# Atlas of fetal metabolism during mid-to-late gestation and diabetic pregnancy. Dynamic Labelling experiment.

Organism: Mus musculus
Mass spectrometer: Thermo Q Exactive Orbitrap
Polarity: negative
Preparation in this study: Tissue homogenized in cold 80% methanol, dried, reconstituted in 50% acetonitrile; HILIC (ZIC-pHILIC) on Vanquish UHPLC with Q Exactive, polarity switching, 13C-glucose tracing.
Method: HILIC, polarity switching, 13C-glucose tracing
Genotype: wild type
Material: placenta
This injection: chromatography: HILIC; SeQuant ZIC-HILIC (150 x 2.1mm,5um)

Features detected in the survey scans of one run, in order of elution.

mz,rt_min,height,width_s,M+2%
476.835,15.25,1.3e4,36,-
418.839,15.25,1.3e4,23,-
472.851,15.25,1.2e4,23,-
408.853,15.30,9.2e4,36,-
384.875,15.30,8.1e4,43,-
840.697,15.30,6.5e4,39,-
734.733,15.30,4.8e4,39,-
646.783,15.30,4.0e4,46,-
478.856,15.30,3.2e4,43,-
404.871,15.30,3.1e4,39,-
417.861,15.30,3.0e4,36,-
438.864,15.30,2.9e4,39,-
346.913,15.30,1.9e4,33,-
564.789,15.30,1.8e4,43,-
458.825,15.30,1.8e4,39,-
136.039,15.30,1.3e4,329,-
587.796,15.35,5.9e4,29,-
580.811,15.35,5.6e4,63,-
641.776,15.35,3.1e4,34,-
386.880,15.35,2.6e4,40,-
412.884,15.35,2.4e4,56,-
91.637,15.35,2.3e4,33,-
555.803,15.35,2.0e4,43,-
860.698,15.35,1.9e4,26,-
700.754,15.35,1.8e4,33,-
858.713,15.35,1.6e4,36,-
103.411,15.41,2.4e4,20,-
894.701,15.41,2.0e4,17,-
400.894,15.41,1.9e4,47,-
439.861,15.41,1.9e4,30,-
853.706,15.41,1.8e4,24,-
498.852,15.41,1.4e4,23,-
652.787,15.46,2.1e5,34,16
864.715,15.46,1.1e5,30,-
453.849,15.46,1.0e5,30,-
743.256,15.46,7.2e4,21,-
368.382,15.46,6.6e4,30,-
710.269,15.46,6.2e4,21,-
595.816,15.46,5.7e4,34,-
701.780,15.46,4.2e4,27,-
719.093,15.46,3.1e4,13,-
754.415,15.46,3.0e4,17,-
109.985,15.46,2.8e4,80,-
904.195,15.46,2.1e4,17,-
548.827,15.46,1.6e4,17,-
74.989,15.46,1.4e4,318,-
82.085,15.46,1.3e4,13,-
970.679,15.52,1.5e5,27,9
489.852,15.52,1.4e5,43,-
983.668,15.52,1.4e5,21,-
401.368,15.52,9.0e4,27,-
666.279,15.52,9.0e4,21,-
686.274,15.52,7.6e4,21,-
560.314,15.52,7.3e4,24,-
873.710,15.52,5.8e4,17,-
690.273,15.52,5.3e4,21,-
200.956,15.52,5.2e4,37,-
860.379,15.52,5.2e4,17,-
767.749,15.52,4.8e4,21,-
228.941,15.52,4.7e4,17,-
789.736,15.52,3.8e4,21,-
874.044,15.52,3.7e4,13,-
134.984,15.52,3.6e4,37,-
103.412,15.52,3.5e4,14,-
220.952,15.52,3.3e4,20,-
922.199,15.52,3.3e4,17,-
362.890,15.52,3.3e4,23,-
79.863,15.52,3.3e4,21,-
392.889,15.52,3.2e4,53,-
838.722,15.52,3.1e4,13,-
931.355,15.52,2.9e4,13,-
790.070,15.52,2.6e4,13,-
465.854,15.52,2.6e4,40,-
732.425,15.52,2.5e4,17,-
100.981,15.52,2.4e4,17,-
196.955,15.52,2.3e4,14,-
90.990,15.52,2.3e4,27,-
664.779,15.52,1.9e4,17,-
768.079,15.52,1.6e4,13,-
125.979,15.52,1.4e4,24,-
131.070,15.52,1.2e4,37,-
286.924,15.57,2.1e5,21,-
449.859,15.57,1.9e5,50,-
908.700,15.57,1.8e5,21,-
180.959,15.57,1.7e5,17,-
758.751,15.57,1.7e5,30,-
202.951,15.57,1.7e5,17,-
873.375,15.57,1.6e5,21,-
860.044,15.57,1.6e5,21,-
950.683,15.57,1.6e5,21,-
211.952,15.57,1.4e5,17,-
253.926,15.57,1.4e5,17,-
895.365,15.57,1.3e5,21,-
838.054,15.57,1.3e5,21,-
272.921,15.57,1.2e5,17,-
246.942,15.57,1.2e5,17,-
383.888,15.57,1.2e5,56,-
802.733,15.57,1.2e5,21,-
789.401,15.57,1.1e5,21,-
732.089,15.57,1.1e5,21,-
